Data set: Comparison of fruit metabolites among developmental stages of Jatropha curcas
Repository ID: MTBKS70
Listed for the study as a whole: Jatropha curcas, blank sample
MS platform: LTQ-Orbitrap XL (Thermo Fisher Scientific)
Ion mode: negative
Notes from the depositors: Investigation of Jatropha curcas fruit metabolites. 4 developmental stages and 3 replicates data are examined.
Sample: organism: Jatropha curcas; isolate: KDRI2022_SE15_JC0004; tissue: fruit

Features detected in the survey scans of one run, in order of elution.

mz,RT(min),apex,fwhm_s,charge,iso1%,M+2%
834.359,15.39,7.9e4,95,-,-,-
715.220,15.39,7.4e4,21,-,-,-
261.007,15.42,7.2e5,11,-,-,-
721.175,15.42,3.2e5,11,1,38,-
331.103,15.42,2.7e5,9,-,-,-
648.221,15.42,1.3e5,7,-,-,-
335.089,15.42,1.1e5,7,-,-,-
225.065,15.42,7.4e4,14,-,-,-
868.240,15.45,3.8e5,9,2,82,-
759.197,15.45,3.4e5,9,1,34,-
1091.290,15.45,1.6e5,11,-,-,-
245.066,15.45,1.4e5,9,-,-,-
867.233,15.45,1.3e5,12,2,56,-
680.211,15.45,1.3e5,9,-,-,-
184.061,15.45,1.3e5,11,-,-,-
551.071,15.45,1.1e5,11,-,-,-
480.143,15.48,4.3e5,9,1,18,-
395.155,15.48,3.2e5,9,-,-,-
113.024,15.48,2.7e5,267,-,-,-
351.004,15.48,1.2e5,9,-,-,-
961.361,15.48,9.7e4,7,-,-,-
311.098,15.48,9.4e4,9,-,-,-
913.238,15.48,9.3e4,9,-,-,-
353.000,15.48,8.6e4,5,-,-,-
381.139,15.51,6.7e5,9,1,19,-
817.072,15.51,4.7e5,104,-,-,-
129.019,15.51,4.0e5,12,-,-,-
478.127,15.51,1.4e5,12,1,30,-
474.106,15.51,1.4e5,9,-,-,-
484.156,15.51,8.4e4,7,-,-,-
414.103,15.54,5.8e5,11,1,16,-
717.206,15.54,2.1e5,7,-,-,-
206.045,15.54,1.3e5,9,-,-,-
368.098,15.54,1.1e5,9,-,-,-
651.181,15.54,9.0e4,9,-,-,-
1009.237,15.54,8.6e4,7,-,-,-
404.074,15.54,8.1e4,9,-,-,-
335.134,15.54,7.4e4,9,-,-,-
533.150,15.57,2.7e5,7,-,-,-
830.182,15.57,1.4e5,16,1,33,-
173.045,15.57,1.4e5,12,-,-,-
299.077,15.57,1.1e5,11,-,-,-
566.150,15.57,9.4e4,7,-,-,-
461.129,15.60,6.8e5,7,1,16,-
831.087,15.60,4.8e5,12,1,37,12
546.153,15.60,3.6e5,11,1,29,-
507.134,15.60,2.7e5,7,-,-,-
346.023,15.60,1.8e5,11,-,-,-
1027.371,15.60,1.4e5,9,-,-,-
419.011,15.60,1.3e5,11,-,-,-
243.050,15.60,9.9e4,11,-,-,-
813.076,15.60,8.9e4,12,1,69,-
810.237,15.60,8.7e4,5,-,-,-
497.106,15.60,7.8e4,7,-,-,-
525.193,15.63,2.8e5,7,1,26,-
417.014,15.63,1.6e5,11,-,-,-
397.185,15.63,1.5e5,9,-,-,-
317.069,15.63,1.1e5,11,-,-,-
1157.311,15.63,9.8e4,9,-,-,-
515.139,15.66,2.2e5,9,-,-,-
167.035,15.66,1.6e5,11,-,-,-
315.071,15.66,1.3e5,9,-,-,-
211.024,15.66,1.1e5,9,-,-,-
643.186,15.66,1.1e5,7,-,-,-
795.211,15.66,8.0e4,7,-,-,-
329.087,15.69,5.0e5,11,-,-,-
678.195,15.69,2.6e5,7,-,-,-
304.112,15.69,2.4e5,195,-,-,-
435.095,15.69,1.4e5,9,-,-,-
365.063,15.69,1.4e5,9,-,-,-
551.053,15.69,1.0e5,7,-,-,-
549.055,15.69,9.4e4,9,-,-,-
144.992,15.69,8.1e4,39,-,-,-
885.243,15.72,3.2e5,16,1,36,16
164.950,15.72,1.9e5,244,-,-,-
659.393,15.75,7.3e5,254,-,-,-
1178.427,15.75,6.2e5,116,1,52,-
384.078,15.75,4.1e5,135,-,-,-
528.164,15.75,3.8e5,139,-,-,-
1448.786,15.75,2.8e5,58,1,101,45
818.075,15.75,1.7e5,92,-,-,-
1321.646,15.75,1.5e5,62,-,-,-
386.075,15.75,1.3e5,72,1,30,-
359.097,15.75,1.3e5,9,-,-,-
1135.655,15.75,1.2e5,111,-,-,-
835.352,15.75,1.1e5,42,-,-,-
444.921,15.75,1.1e5,30,-,-,-
265.970,15.75,1.0e5,28,-,-,-
254.938,15.75,9.1e4,34,-,-,-
381.014,15.75,8.4e4,32,-,-,-
1146.687,15.78,5.1e5,340,-,-,-
603.212,15.78,9.3e4,7,-,-,-
495.077,15.78,8.5e4,9,-,-,-
351.119,15.78,7.6e4,11,-,-,-
351.071,15.80,1.8e5,9,-,-,-
153.019,15.80,1.2e5,11,-,-,-
642.309,15.80,1.1e5,11,-,-,-
793.196,15.83,2.4e5,12,2,74,-
285.024,15.83,2.3e5,9,-,-,-
554.132,15.86,7.9e4,7,-,-,-
659.181,15.89,5.3e5,9,1,31,-
451.123,15.89,3.6e5,9,1,23,-
613.175,15.89,3.4e5,9,1,33,-
233.066,15.89,8.4e4,11,-,-,-
759.197,15.92,1.5e5,12,1,27,-
425.165,15.92,1.1e5,11,-,-,-
369.045,15.92,1.0e5,9,-,-,-
315.071,15.95,2.2e5,9,-,-,-
401.021,15.95,1.4e5,109,-,-,-
867.233,15.95,8.8e4,9,-,-,-
403.123,15.98,6.0e5,9,1,15,-
215.032,15.98,2.7e5,39,-,-,-
399.024,15.98,2.3e5,98,-,-,-
345.082,15.98,1.7e5,9,-,-,-
112.985,15.98,1.5e5,104,-,-,-
256.935,15.98,8.8e4,12,-,-,-
242.051,15.98,8.4e4,28,-,-,-
217.029,15.98,8.0e4,46,-,-,-
195.029,16.01,3.6e5,12,-,-,-
649.364,16.01,1.0e5,46,-,-,-
369.121,16.01,9.7e4,7,-,-,-
706.227,16.01,8.0e4,7,-,-,-
805.238,16.04,4.6e5,9,1,47,-
759.232,16.04,3.2e5,9,1,40,-
492.171,16.04,3.0e5,9,1,21,-
1155.294,16.04,1.1e5,7,1,73,-
795.209,16.04,1.1e5,7,-,-,-
361.151,16.04,1.0e5,7,-,-,-
499.144,16.04,1.0e5,9,-,-,-
162.049,16.04,7.9e4,51,-,-,-
1031.299,16.04,7.4e4,16,1,90,-
627.154,16.07,1.3e5,11,-,-,-
366.082,16.07,9.3e4,9,-,-,-
645.128,16.10,3.8e5,9,1,37,-
527.175,16.10,1.7e5,9,-,-,-
481.170,16.13,8.7e4,9,-,-,-
649.154,16.16,1.8e5,11,2,87,-
279.084,16.16,1.3e5,7,-,-,-
513.123,16.19,4.7e5,9,1,29,-
700.237,16.19,1.5e5,7,-,-,-
443.250,16.19,1.1e5,7,-,-,-
816.227,16.19,7.7e4,5,-,-,-
643.186,16.22,6.8e5,7,1,30,-
335.053,16.22,4.8e5,9,1,13,30
519.045,16.22,4.0e5,9,1,28,74
599.160,16.22,3.5e5,7,-,-,-
345.082,16.22,3.3e5,9,-,-,-
362.072,16.22,2.5e5,9,-,-,-
946.289,16.22,1.7e5,7,-,-,-
209.009,16.22,1.5e5,9,-,-,-
633.157,16.22,1.1e5,9,-,-,-
479.139,16.22,1.1e5,10,-,-,-
467.118,16.22,1.1e5,9,-,-,-
817.150,16.22,1.1e5,7,-,-,-
389.071,16.22,8.4e4,7,-,-,-
651.212,16.22,8.3e4,7,-,-,-
461.165,16.24,1.6e5,7,-,-,-
165.019,16.24,1.1e5,9,-,-,-
137.024,16.24,9.3e4,9,-,-,-
335.004,16.24,7.6e4,23,-,-,-
695.238,16.27,2.7e5,9,-,-,-
375.129,16.30,2.7e5,9,-,-,-
1091.291,16.30,2.3e5,23,1,66,35
203.056,16.30,1.6e5,9,-,-,-
615.124,16.33,6.8e5,7,1,28,55
458.150,16.33,6.2e5,7,1,15,-
251.113,16.33,3.2e5,10,-,-,-
575.218,16.33,2.3e5,7,-,-,-
485.150,16.33,1.9e5,9,-,-,-
293.123,16.33,1.3e5,12,-,-,-
463.142,16.33,1.0e5,9,-,-,-
493.122,16.33,1.0e5,9,-,-,-
418.113,16.33,1.0e5,14,-,-,-
1225.480,16.33,9.0e4,10,1,71,-
479.116,16.33,8.8e4,9,-,-,-
722.183,16.33,8.7e4,10,2,101,-
575.118,16.33,7.5e4,17,-,-,-
445.193,16.36,4.5e5,9,1,17,-
627.155,16.36,2.0e5,10,1,37,-
868.319,16.36,1.4e5,7,-,-,-
879.239,16.36,1.2e5,7,-,-,-
613.176,16.39,1.7e5,7,-,-,-
371.097,16.39,1.2e5,12,-,-,-
962.285,16.39,1.1e5,7,-,-,-
331.066,16.39,1.1e5,14,-,-,-
315.072,16.39,1.0e5,7,-,-,-
593.170,16.39,1.0e5,7,-,-,-
359.097,16.45,2.3e5,9,-,-,-
405.103,16.45,2.3e5,9,-,-,-
409.149,16.45,1.1e5,12,-,-,-
594.138,16.45,1.1e5,7,-,-,-
394.171,16.45,7.8e4,9,-,-,-
1085.802,16.45,7.4e4,9,-,-,-
559.238,16.48,4.7e5,9,-,-,-
843.395,16.48,8.4e4,7,-,-,-
501.130,16.51,3.5e5,9,1,14,-
625.233,16.51,1.3e5,7,-,-,-
451.123,16.51,1.1e5,7,-,-,-
199.030,16.51,7.6e4,17,-,-,-
497.128,16.53,2.0e5,12,-,-,-
